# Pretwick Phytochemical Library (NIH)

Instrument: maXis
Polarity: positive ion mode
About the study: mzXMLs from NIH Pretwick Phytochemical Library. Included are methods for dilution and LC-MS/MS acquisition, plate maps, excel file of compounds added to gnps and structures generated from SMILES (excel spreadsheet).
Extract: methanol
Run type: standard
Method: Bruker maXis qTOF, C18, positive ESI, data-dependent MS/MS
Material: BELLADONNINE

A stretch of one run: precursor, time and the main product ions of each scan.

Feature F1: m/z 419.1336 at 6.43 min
120.924: 72 / 208.008: 56 / 261.167: 100 / 269.944: 86 / 348.249: 56

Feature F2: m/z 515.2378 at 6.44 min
97.098: 13 / 101.056: 11 / 105.002: 42 / 115.022: 54 / 115.047: 15 / 117.015: 13 / 119.014: 12 / 119.976: 14 / 122.017: 11 / 133.033: 23 / 134.030: 13 / 143.015: 100 / 143.040: 14 / 144.018: 11 / 156.945: 11 / 231.130: 13 / 242.929: 11 / 253.090: 11 / 311.132: 21 / 333.413: 11 / 365.110: 11 / 451.125: 13

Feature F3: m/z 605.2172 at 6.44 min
135.006: 29 / 204.988: 38 / 260.191: 44 / 324.307: 46 / 332.233: 47 / 353.708: 34 / 369.213: 44 / 377.253: 40 / 397.837: 52 / 401.306: 51 / 418.930: 32 / 474.852: 39 / 533.631: 46 / 537.390: 100 / 538.390: 42 / 539.400: 33 / 547.063: 34 / 548.460: 34 / 562.792: 31 / 589.635: 45 / 592.388: 30 / 602.507: 31

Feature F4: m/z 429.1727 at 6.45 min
131.078: 34 / 158.958: 37 / 212.885: 62 / 234.797: 67 / 248.191: 56 / 261.129: 55 / 311.291: 100 / 312.299: 38 / 324.325: 60 / 329.099: 40 / 337.784: 28 / 366.305: 36 / 391.172: 37 / 408.040: 41 / 424.050: 12 / 427.212: 40

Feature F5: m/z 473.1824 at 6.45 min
128.142: 100 / 140.118: 94 / 175.044: 80 / 206.893: 68 / 312.147: 48 / 313.214: 60 / 339.165: 60 / 351.115: 66 / 357.160: 70 / 435.163: 44 / 469.270: 52 / 471.380: 44

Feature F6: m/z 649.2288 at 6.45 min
132.103: 100 / 137.023: 60 / 158.966: 40 / 184.882: 52 / 216.922: 65 / 221.001: 49 / 256.741: 94 / 339.154: 43 / 371.162: 48 / 371.189: 94 / 391.180: 70 / 442.300: 44 / 476.258: 78 / 505.119: 54 / 539.395: 52 / 560.236: 52 / 578.807: 48 / 603.393: 65 / 604.433: 38 / 605.446: 59 / 645.010: 37 / 647.413: 68

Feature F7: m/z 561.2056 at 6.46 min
147.079: 89 / 233.080: 68 / 253.717: 81 / 300.886: 70 / 319.881: 64 / 323.047: 72 / 339.161: 91 / 371.155: 83 / 399.195: 68 / 413.449: 68 / 414.299: 98 / 419.696: 83 / 431.823: 79 / 447.160: 91 / 453.788: 70 / 479.238: 74 / 485.476: 64 / 505.285: 72 / 552.242: 100 / 555.085: 74 / 559.313: 77 / 559.358: 68

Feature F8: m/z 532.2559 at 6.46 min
105.010: 45 / 128.959: 44 / 135.082: 44 / 143.015: 100 / 147.082: 49 / 161.025: 44 / 217.002: 34 / 241.873: 34 / 253.005: 37 / 281.977: 30 / 301.135: 36 / 364.046: 36 / 385.161: 37 / 386.189: 40 / 390.090: 36 / 397.714: 38 / 425.182: 45 / 443.125: 35 / 459.320: 42 / 497.317: 49 / 529.320: 49 / 530.351: 33

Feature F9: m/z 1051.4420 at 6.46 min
537.395: 100 / 538.398: 31 / 539.394: 11 / 540.392: 3

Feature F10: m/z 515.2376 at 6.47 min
100.122: 7 / 104.861: 12 / 115.022: 34 / 117.018: 8 / 119.019: 13 / 119.130: 7 / 132.841: 7 / 133.032: 7 / 135.018: 8 / 138.029: 8 / 143.016: 100 / 144.016: 7 / 145.015: 9 / 161.023: 11 / 184.898: 8 / 211.212: 8 / 251.049: 8 / 257.185: 9 / 276.940: 8 / 301.228: 7 / 346.253: 8 / 503.746: 7

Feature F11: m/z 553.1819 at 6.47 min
133.087: 19 / 135.078: 26 / 178.162: 19 / 240.093: 34 / 298.354: 24 / 313.174: 100 / 313.217: 29 / 315.171: 16 / 357.144: 24 / 365.809: 22 / 371.150: 18 / 416.843: 20 / 471.328: 13 / 473.346: 22 / 475.351: 22 / 491.572: 26 / 530.190: 14 / 550.130: 12 / 551.120: 19 / 551.344: 25 / 551.377: 21 / 551.419: 53

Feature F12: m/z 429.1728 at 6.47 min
137.135: 49 / 162.971: 62 / 219.171: 51 / 241.053: 55 / 311.293: 100 / 321.207: 42 / 381.179: 46 / 427.318: 49 / 427.376: 42

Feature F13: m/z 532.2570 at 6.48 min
115.022: 52 / 139.819: 28 / 143.017: 100 / 143.078: 35 / 234.997: 28 / 259.129: 24 / 260.097: 21 / 276.764: 29 / 284.271: 26 / 320.269: 17 / 324.984: 19 / 329.214: 24 / 339.157: 22 / 342.273: 25 / 379.103: 20 / 385.174: 44 / 386.180: 26 / 399.044: 27 / 403.177: 17 / 411.694: 25 / 429.365: 26 / 499.303: 32

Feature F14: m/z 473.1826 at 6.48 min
119.080: 84 / 162.938: 100 / 186.979: 91 / 187.107: 100 / 221.066: 89 / 288.076: 69 / 312.840: 40 / 339.157: 51 / 382.088: 89 / 403.185: 73 / 403.213: 31 / 418.128: 73 / 421.218: 60 / 442.216: 69 / 471.298: 51 / 471.332: 98

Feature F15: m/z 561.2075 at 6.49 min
135.075: 61 / 156.962: 54 / 158.890: 57 / 200.130: 45 / 274.920: 61 / 314.980: 61 / 346.994: 64 / 364.277: 52 / 370.702: 96 / 371.158: 50 / 382.084: 100 / 390.349: 59 / 393.236: 89 / 445.872: 61 / 470.529: 66 / 499.338: 61 / 518.853: 43 / 529.291: 79 / 534.805: 68 / 554.418: 41 / 558.404: 73 / 559.340: 82

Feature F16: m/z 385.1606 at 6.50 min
106.071: 92 / 149.174: 97 / 165.104: 100 / 177.992: 100 / 273.707: 79 / 276.887: 21

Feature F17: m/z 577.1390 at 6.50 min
129.964: 38 / 168.936: 27 / 170.944: 29 / 186.949: 37 / 198.943: 22 / 200.206: 45 / 222.947: 36 / 240.059: 31 / 240.956: 43 / 242.950: 22 / 243.963: 18 / 245.139: 35 / 371.150: 23 / 372.155: 24 / 379.215: 27 / 385.093: 38 / 471.855: 22 / 543.251: 27 / 551.947: 32 / 553.116: 22 / 574.418: 37 / 575.396: 100

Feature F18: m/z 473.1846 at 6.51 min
104.142: 60 / 117.959: 70 / 132.108: 68 / 160.079: 53 / 195.019: 85 / 195.940: 96 / 229.155: 70 / 232.172: 58 / 286.079: 74 / 299.069: 87 / 326.133: 66 / 329.119: 91 / 389.146: 96 / 391.202: 58 / 395.766: 58 / 403.800: 60 / 413.132: 100 / 421.724: 75 / 427.317: 77 / 456.657: 75 / 465.383: 83 / 471.319: 74

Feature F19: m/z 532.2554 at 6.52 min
104.848: 48 / 104.999: 27 / 115.021: 88 / 133.036: 67 / 135.082: 63 / 143.016: 100 / 143.034: 64 / 144.018: 81 / 154.100: 44 / 209.849: 37 / 216.975: 35 / 217.086: 28 / 233.195: 63 / 274.853: 33 / 385.181: 67 / 386.176: 61 / 388.805: 28 / 394.998: 48 / 415.238: 35 / 440.509: 35 / 469.355: 61 / 503.942: 41

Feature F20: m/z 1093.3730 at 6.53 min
211.872: 17 / 224.941: 17 / 240.958: 41 / 242.954: 33 / 243.941: 17 / 289.943: 21 / 292.916: 21 / 312.836: 19 / 371.142: 20 / 385.191: 18 / 386.309: 20 / 408.401: 21 / 409.147: 30 / 411.136: 35 / 472.088: 24 / 495.746: 24 / 497.054: 18 / 524.936: 24 / 577.330: 100 / 578.330: 71 / 579.329: 50 / 580.343: 26

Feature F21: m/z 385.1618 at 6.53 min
132.080: 71 / 135.084: 100 / 147.117: 96 / 205.056: 63 / 225.037: 88 / 324.306: 71 / 324.335: 94 / 379.228: 10 / 383.287: 69 / 385.163: 74

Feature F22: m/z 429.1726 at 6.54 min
95.044: 37 / 105.069: 40 / 139.868: 31 / 147.120: 35 / 158.961: 43 / 209.115: 34 / 216.990: 28 / 220.106: 34 / 243.131: 52 / 277.888: 50 / 310.195: 28 / 310.287: 26 / 311.296: 100 / 311.831: 44 / 312.292: 29 / 331.355: 46 / 354.277: 30 / 355.863: 27 / 385.180: 39 / 399.975: 31 / 426.106: 39 / 427.302: 36

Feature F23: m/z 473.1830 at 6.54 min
184.890: 95 / 185.044: 84 / 210.995: 80 / 231.954: 55 / 239.039: 61 / 283.242: 82 / 287.178: 77 / 306.129: 77 / 321.903: 75 / 322.389: 95 / 331.203: 82 / 339.150: 73 / 348.060: 89 / 352.119: 59 / 373.859: 86 / 375.338: 84 / 394.161: 84 / 403.190: 100 / 405.250: 75 / 411.844: 55 / 470.413: 68 / 471.324: 66

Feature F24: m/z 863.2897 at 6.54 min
122.069: 24 / 130.848: 20 / 216.981: 16 / 264.925: 17 / 265.966: 18 / 266.917: 16 / 327.130: 17 / 344.271: 15 / 346.287: 21 / 349.172: 100 / 350.179: 29 / 350.285: 15 / 351.190: 20 / 369.197: 14 / 371.153: 19 / 386.826: 18 / 396.254: 14 / 507.215: 20 / 537.388: 63 / 538.405: 56 / 795.523: 16 / 859.559: 15

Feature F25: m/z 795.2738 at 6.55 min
158.961: 57 / 221.108: 36 / 225.103: 38 / 277.199: 45 / 278.187: 51 / 282.118: 36 / 366.884: 63 / 370.204: 52 / 372.886: 37 / 377.767: 46 / 384.883: 38 / 439.133: 55 / 450.282: 75 / 465.093: 44 / 525.275: 39 / 537.392: 100 / 538.392: 47 / 539.393: 74 / 619.573: 36 / 664.043: 36 / 722.164: 53 / 791.440: 38

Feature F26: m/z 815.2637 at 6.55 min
218.920: 16 / 289.043: 29 / 297.241: 21 / 301.154: 22 / 308.872: 20 / 317.263: 21 / 387.132: 27 / 405.848: 17 / 421.214: 20 / 430.876: 22 / 455.383: 20 / 471.398: 23 / 514.087: 23 / 536.284: 16 / 536.699: 17 / 537.394: 100 / 538.391: 46 / 539.368: 46 / 539.398: 21 / 550.443: 16 / 709.041: 17 / 774.505: 20

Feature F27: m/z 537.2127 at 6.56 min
109.122: 70 / 135.122: 52 / 181.043: 48 / 212.174: 54 / 216.990: 59 / 234.989: 55 / 252.793: 59 / 254.013: 54 / 276.077: 50 / 309.748: 50 / 347.121: 55 / 369.207: 100 / 371.159: 52 / 387.179: 50 / 402.464: 69 / 403.179: 49 / 435.039: 55 / 439.989: 52 / 450.446: 50 / 479.191: 49 / 502.779: 51 / 523.321: 64

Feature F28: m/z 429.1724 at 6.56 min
121.076: 57 / 199.076: 62 / 202.027: 85 / 234.044: 98 / 244.001: 94 / 245.848: 72 / 254.984: 77 / 264.847: 79 / 311.297: 66 / 315.073: 57 / 323.316: 55 / 323.734: 72 / 365.145: 57 / 385.172: 100 / 403.698: 70

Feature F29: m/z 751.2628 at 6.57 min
161.127: 36 / 219.092: 29 / 239.089: 30 / 253.918: 27 / 333.072: 27 / 387.219: 31 / 443.210: 26 / 463.198: 28 / 477.176: 32 / 481.861: 27 / 485.227: 27 / 545.083: 33 / 551.107: 31 / 669.126: 32 / 705.427: 27 / 709.367: 100 / 710.376: 66 / 711.377: 55 / 712.380: 35 / 713.405: 31 / 723.075: 27 / 748.524: 32

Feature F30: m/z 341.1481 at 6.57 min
140.095: 100 / 145.100: 96 / 149.831: 12 / 159.077: 65 / 198.978: 76 / 216.987: 94 / 218.989: 69 / 243.169: 84 / 253.002: 61 / 265.159: 80 / 293.108: 51

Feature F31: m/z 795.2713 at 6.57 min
175.029: 34 / 209.037: 42 / 264.932: 30 / 307.000: 52 / 313.179: 44 / 371.159: 35 / 403.171: 53 / 451.291: 39 / 466.842: 38 / 519.363: 40 / 528.122: 31 / 537.226: 35 / 537.397: 100 / 538.726: 28 / 540.395: 35 / 607.874: 34 / 629.072: 28 / 709.848: 42 / 731.368: 30 / 750.714: 41 / 790.362: 36 / 791.487: 27

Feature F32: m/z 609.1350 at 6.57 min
129.987: 43 / 184.882: 35 / 245.876: 57 / 276.984: 43 / 286.016: 58 / 335.875: 47 / 345.000: 54 / 363.705: 51 / 375.192: 50 / 409.340: 43 / 411.166: 46 / 418.479: 54 / 470.738: 53 / 489.912: 64 / 497.256: 65 / 537.389: 50 / 538.399: 38 / 538.472: 49 / 539.396: 100 / 540.407: 97 / 606.472: 42 / 607.425: 42

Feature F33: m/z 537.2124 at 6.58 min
119.015: 26 / 124.119: 27 / 145.020: 28 / 216.147: 43 / 216.983: 39 / 242.195: 27 / 254.936: 28 / 266.245: 26 / 282.834: 26 / 294.944: 28 / 340.908: 31 / 341.787: 30 / 367.659: 39 / 369.209: 100 / 419.391: 30 / 423.403: 27 / 437.263: 35 / 501.022: 31 / 507.359: 34 / 526.535: 27 / 531.378: 31 / 535.497: 28

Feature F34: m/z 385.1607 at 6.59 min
108.973: 69 / 177.157: 61 / 183.941: 73 / 244.978: 57 / 257.750: 100 / 287.789: 57 / 293.159: 71 / 294.947: 24 / 309.204: 78 / 324.324: 37

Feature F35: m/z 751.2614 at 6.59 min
175.954: 25 / 239.092: 29 / 242.951: 24 / 331.153: 25 / 333.068: 30 / 335.072: 31 / 385.290: 36 / 419.774: 24 / 524.546: 30 / 537.392: 39 / 538.393: 25 / 595.308: 25 / 656.954: 30 / 680.338: 26 / 694.332: 40 / 709.382: 100 / 710.369: 40 / 711.376: 47 / 712.376: 48 / 713.750: 26 / 748.556: 30 / 748.812: 27

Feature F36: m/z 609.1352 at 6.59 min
128.954: 46 / 162.928: 46 / 184.885: 47 / 241.050: 58 / 243.116: 40 / 243.255: 43 / 256.110: 67 / 266.992: 41 / 267.113: 46 / 285.017: 45 / 288.144: 45 / 298.024: 63 / 369.194: 46 / 371.151: 53 / 390.259: 46 / 400.999: 46 / 402.990: 49 / 531.493: 49 / 539.386: 67 / 539.428: 100 / 540.404: 42 / 607.427: 49

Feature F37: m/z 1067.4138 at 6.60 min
153.856: 13 / 243.942: 12 / 251.052: 17 / 313.178: 48 / 313.218: 11 / 385.173: 11 / 416.246: 15 / 420.729: 11 / 476.272: 11 / 493.658: 13 / 494.348: 19 / 525.125: 13 / 539.377: 14 / 548.177: 14 / 551.453: 15 / 552.411: 13 / 553.377: 100 / 554.374: 44 / 555.362: 25 / 555.503: 12 / 561.118: 13 / 592.001: 12

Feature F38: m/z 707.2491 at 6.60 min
184.090: 53 / 214.960: 60 / 243.128: 49 / 269.300: 47 / 271.161: 67 / 341.269: 67 / 371.172: 49 / 401.250: 52 / 464.930: 59 / 523.525: 63 / 525.277: 62 / 526.312: 53 / 537.384: 100 / 538.383: 56 / 541.932: 74 / 572.404: 68 / 606.402: 48 / 606.745: 47 / 637.792: 49 / 669.516: 67 / 673.968: 59 / 695.235: 48

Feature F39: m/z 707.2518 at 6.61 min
113.057: 47 / 132.992: 37 / 133.084: 47 / 133.979: 44 / 177.109: 39 / 180.954: 44 / 226.955: 41 / 241.953: 36 / 343.068: 37 / 385.188: 33 / 449.866: 36 / 503.108: 38 / 515.676: 51 / 537.397: 100 / 538.383: 43 / 555.441: 34 / 572.474: 36 / 611.873: 37 / 612.523: 35 / 621.412: 35 / 665.956: 36 / 677.703: 44

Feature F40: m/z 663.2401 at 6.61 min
202.157: 51 / 226.955: 49 / 240.957: 65 / 309.201: 54 / 343.946: 58 / 349.081: 50 / 372.171: 53 / 374.852: 50 / 393.778: 70 / 406.264: 73 / 481.265: 100 / 482.274: 57 / 489.743: 49 / 528.029: 61 / 538.383: 57 / 550.905: 54 / 580.550: 58 / 582.413: 53 / 597.607: 59 / 601.212: 99 / 616.747: 51 / 638.113: 51

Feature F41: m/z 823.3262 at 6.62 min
131.149: 14 / 174.084: 13 / 185.079: 13 / 306.163: 13 / 307.111: 11 / 308.179: 11 / 313.221: 15 / 351.152: 11 / 369.205: 13 / 453.160: 12 / 474.098: 12 / 514.204: 14 / 536.113: 10 / 537.307: 12 / 537.391: 100 / 538.244: 13 / 538.392: 55 / 539.395: 13 / 539.441: 24 / 550.821: 10 / 554.325: 10 / 592.310: 12

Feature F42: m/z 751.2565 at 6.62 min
240.948: 21 / 269.855: 25 / 304.834: 25 / 379.107: 26 / 387.210: 27 / 387.856: 27 / 395.181: 25 / 439.792: 30 / 449.144: 29 / 450.301: 23 / 471.825: 30 / 537.391: 32 / 633.426: 23 / 693.352: 40 / 694.368: 20 / 695.365: 20 / 709.375: 100 / 710.375: 39 / 711.372: 89 / 712.357: 45 / 713.364: 25 / 716.442: 29

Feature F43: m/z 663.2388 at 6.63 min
153.001: 33 / 162.938: 26 / 216.064: 31 / 251.055: 27 / 352.978: 29 / 371.185: 28 / 372.156: 29 / 397.341: 26 / 416.811: 26 / 439.220: 26 / 441.237: 28 / 481.258: 100 / 492.359: 26 / 501.547: 26 / 530.905: 32 / 537.398: 40 / 542.270: 27 / 568.022: 29 / 586.238: 40 / 604.326: 26 / 614.249: 33 / 639.769: 38

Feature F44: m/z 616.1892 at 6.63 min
103.049: 9 / 105.071: 10 / 117.002: 10 / 133.087: 9 / 135.080: 91 / 136.080: 30 / 176.107: 17 / 186.952: 10 / 216.981: 10 / 233.159: 9 / 234.011: 10 / 240.964: 28 / 254.085: 9 / 329.099: 11 / 396.254: 100 / 396.337: 10 / 397.255: 25 / 398.258: 13 / 419.146: 10 / 563.652: 9 / 577.337: 14 / 578.332: 9

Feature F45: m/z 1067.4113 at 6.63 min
158.961: 7 / 263.194: 7 / 306.933: 6 / 313.183: 31 / 314.179: 9 / 365.281: 6 / 389.139: 7 / 413.413: 6 / 413.894: 8 / 456.391: 9 / 468.882: 6 / 508.206: 7 / 525.526: 7 / 528.221: 8 / 537.367: 8 / 537.399: 20 / 538.414: 12 / 551.401: 8 / 552.397: 7 / 553.368: 100 / 554.377: 51 / 555.375: 12

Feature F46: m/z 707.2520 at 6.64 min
98.971: 63 / 153.908: 57 / 178.120: 56 / 184.887: 56 / 194.117: 76 / 226.949: 46 / 245.071: 64 / 250.967: 43 / 281.129: 53 / 327.973: 43 / 404.146: 54 / 439.333: 49 / 449.782: 50 / 470.823: 51 / 484.818: 44 / 537.403: 100 / 538.388: 61 / 583.259: 59 / 663.274: 37 / 704.369: 49 / 704.427: 43 / 705.294: 69

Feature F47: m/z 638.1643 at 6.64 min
105.069: 39 / 125.103: 38 / 133.091: 39 / 137.007: 34 / 144.965: 31 / 178.124: 65 / 242.114: 39 / 256.145: 34 / 284.268: 39 / 307.122: 39 / 385.168: 34 / 399.247: 34 / 406.245: 33 / 408.201: 34 / 436.260: 32 / 447.228: 64 / 448.230: 38 / 539.409: 39 / 577.381: 34 / 594.381: 33 / 635.426: 100 / 635.469: 36

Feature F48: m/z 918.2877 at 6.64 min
135.079: 79 / 153.987: 35 / 164.100: 36 / 178.120: 72 / 189.170: 50 / 190.988: 37 / 321.923: 51 / 372.970: 43 / 384.257: 35 / 399.211: 36 / 413.935: 42 / 433.923: 35 / 537.383: 43 / 538.387: 50 / 545.967: 40 / 547.128: 35 / 547.355: 100 / 548.350: 38 / 553.998: 35 / 677.964: 52 / 689.834: 42 / 789.990: 45

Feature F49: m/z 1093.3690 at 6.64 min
133.986: 14 / 180.931: 13 / 238.956: 15 / 240.958: 24 / 241.972: 13 / 242.960: 19 / 270.984: 12 / 283.293: 17 / 329.106: 14 / 409.148: 36 / 410.158: 13 / 411.142: 37 / 412.140: 14 / 577.334: 100 / 577.416: 16 / 578.329: 60 / 579.333: 81 / 580.347: 21 / 581.304: 16 / 581.343: 21 / 585.313: 13 / 982.074: 12

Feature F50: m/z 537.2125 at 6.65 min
111.039: 67 / 144.965: 69 / 162.976: 73 / 164.101: 59 / 191.082: 68 / 212.081: 60 / 216.990: 52 / 234.992: 53 / 251.917: 64 / 329.728: 55 / 369.203: 100 / 370.207: 89 / 374.048: 59 / 386.168: 71 / 392.405: 55 / 395.111: 59 / 444.937: 55 / 474.853: 65 / 484.828: 69 / 487.913: 81 / 513.158: 63 / 529.385: 57

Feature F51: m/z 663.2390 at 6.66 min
135.080: 84 / 157.987: 93 / 217.976: 91 / 219.139: 67 / 248.109: 89 / 296.042: 71 / 371.159: 82 / 371.826: 100 / 378.332: 80 / 433.152: 96 / 438.887: 98 / 459.368: 71 / 508.215: 91 / 532.517: 78 / 534.811: 64 / 537.376: 91 / 564.674: 80 / 573.328: 67 / 578.300: 93 / 597.720: 76 / 605.158: 76 / 631.010: 80

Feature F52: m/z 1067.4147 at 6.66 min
155.967: 11 / 256.962: 9 / 305.885: 12 / 308.180: 10 / 313.177: 21 / 314.184: 13 / 315.166: 9 / 315.193: 14 / 375.886: 13 / 402.967: 9 / 417.803: 15 / 453.873: 9 / 537.386: 24 / 538.384: 11 / 551.403: 20 / 553.277: 10 / 553.373: 100 / 554.270: 11 / 554.375: 31 / 555.374: 11 / 556.364: 11 / 557.372: 10

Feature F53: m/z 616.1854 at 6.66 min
105.073: 34 / 107.971: 40 / 128.957: 37 / 133.082: 37 / 135.081: 68 / 136.086: 37 / 136.939: 36 / 162.935: 40 / 174.960: 46 / 176.102: 66 / 194.950: 36 / 198.978: 33 / 213.155: 34 / 240.960: 100 / 331.121: 34 / 396.252: 61 / 397.255: 61 / 426.735: 44 / 437.229: 60 / 492.306: 40 / 577.320: 39 / 578.362: 35

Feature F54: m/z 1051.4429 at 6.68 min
537.394: 100 / 538.398: 31 / 539.395: 10 / 540.397: 2

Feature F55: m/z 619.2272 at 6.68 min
97.051: 34 / 135.081: 39 / 162.933: 41 / 169.944: 34 / 176.107: 34 / 187.993: 35 / 219.006: 39 / 224.939: 43 / 233.000: 48 / 240.960: 88 / 242.957: 100 / 329.094: 58 / 409.147: 72 / 426.159: 38 / 537.392: 79 / 538.409: 35 / 560.363: 34 / 577.309: 47 / 577.349: 61 / 588.326: 39 / 594.356: 34 / 617.326: 39

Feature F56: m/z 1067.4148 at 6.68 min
226.964: 11 / 269.198: 16 / 288.921: 10 / 293.257: 10 / 313.182: 13 / 314.194: 11 / 320.861: 10 / 328.142: 11 / 338.982: 13 / 457.497: 11 / 507.268: 13 / 511.108: 12 / 537.389: 17 / 542.877: 10 / 551.125: 10 / 551.416: 30 / 552.401: 13 / 553.373: 100 / 554.364: 58 / 555.364: 22 / 556.387: 15 / 813.609: 10

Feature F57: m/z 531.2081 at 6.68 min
105.002: 60 / 106.001: 79 / 135.082: 41 / 143.017: 51 / 143.035: 68 / 144.956: 41 / 159.014: 48 / 161.023: 43 / 166.909: 51 / 223.092: 43 / 243.941: 45 / 313.911: 62 / 318.072: 38 / 349.189: 37 / 385.183: 100 / 395.047: 41 / 403.182: 48 / 422.089: 50 / 447.383: 40 / 453.783: 57 / 481.878: 41 / 501.026: 45

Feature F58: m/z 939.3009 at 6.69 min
221.057: 32 / 278.888: 26 / 295.073: 23 / 321.128: 27 / 347.770: 26 / 354.895: 30 / 371.147: 23 / 377.848: 26 / 421.228: 60 / 422.230: 31 / 424.308: 23 / 425.216: 100 / 426.207: 25 / 427.142: 25 / 427.211: 26 / 430.926: 28 / 537.393: 28 / 538.391: 44 / 539.446: 28 / 540.398: 24 / 562.995: 26 / 666.383: 23

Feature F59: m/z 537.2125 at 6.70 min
135.080: 31 / 144.964: 51 / 162.971: 40 / 190.921: 30 / 198.977: 29 / 199.981: 31 / 234.994: 42 / 265.161: 29 / 269.103: 36 / 325.024: 33 / 348.040: 39 / 352.193: 32 / 358.273: 30 / 369.204: 100 / 369.453: 33 / 370.220: 31 / 385.164: 46 / 403.173: 36 / 408.473: 30 / 448.536: 37 / 507.680: 39 / 516.580: 33

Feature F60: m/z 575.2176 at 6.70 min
148.029: 66 / 155.065: 56 / 168.939: 67 / 222.946: 55 / 246.266: 58 / 257.104: 60 / 340.404: 48 / 353.228: 55 / 361.698: 51 / 364.265: 51 / 373.185: 64 / 392.664: 67 / 394.218: 100 / 400.157: 56 / 410.060: 49 / 410.144: 58 / 438.240: 88 / 460.886: 58 / 485.054: 60 / 539.343: 59 / 569.140: 80 / 573.395: 69

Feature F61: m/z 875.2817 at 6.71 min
133.066: 15 / 158.963: 18 / 173.098: 15 / 189.129: 28 / 190.133: 22 / 246.850: 14 / 342.169: 14 / 357.139: 13 / 358.155: 19 / 359.148: 13 / 361.176: 91 / 362.178: 25 / 363.164: 15 / 365.132: 17 / 453.889: 14 / 458.198: 14 / 537.394: 100 / 538.393: 42 / 539.396: 23 / 540.390: 23 / 688.297: 13 / 872.008: 14

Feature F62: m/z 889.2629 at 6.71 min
134.018: 17 / 153.104: 15 / 242.008: 18 / 270.103: 13 / 288.126: 13 / 288.907: 14 / 297.090: 14 / 346.927: 19 / 371.165: 17 / 371.871: 15 / 373.116: 15 / 374.307: 21 / 376.338: 16 / 400.823: 15 / 487.925: 17 / 493.847: 16 / 537.393: 100 / 538.400: 38 / 539.403: 13 / 570.865: 14 / 691.842: 18 / 745.024: 14

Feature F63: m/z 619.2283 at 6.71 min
162.965: 34 / 170.934: 29 / 186.949: 31 / 222.953: 38 / 233.055: 34 / 240.962: 100 / 240.991: 42 / 242.956: 61 / 244.956: 33 / 298.728: 31 / 331.098: 30 / 377.461: 34 / 385.156: 31 / 404.177: 32 / 409.143: 41 / 410.164: 33 / 411.150: 45 / 537.387: 86 / 577.334: 54 / 578.334: 48 / 579.339: 80 / 579.562: 32
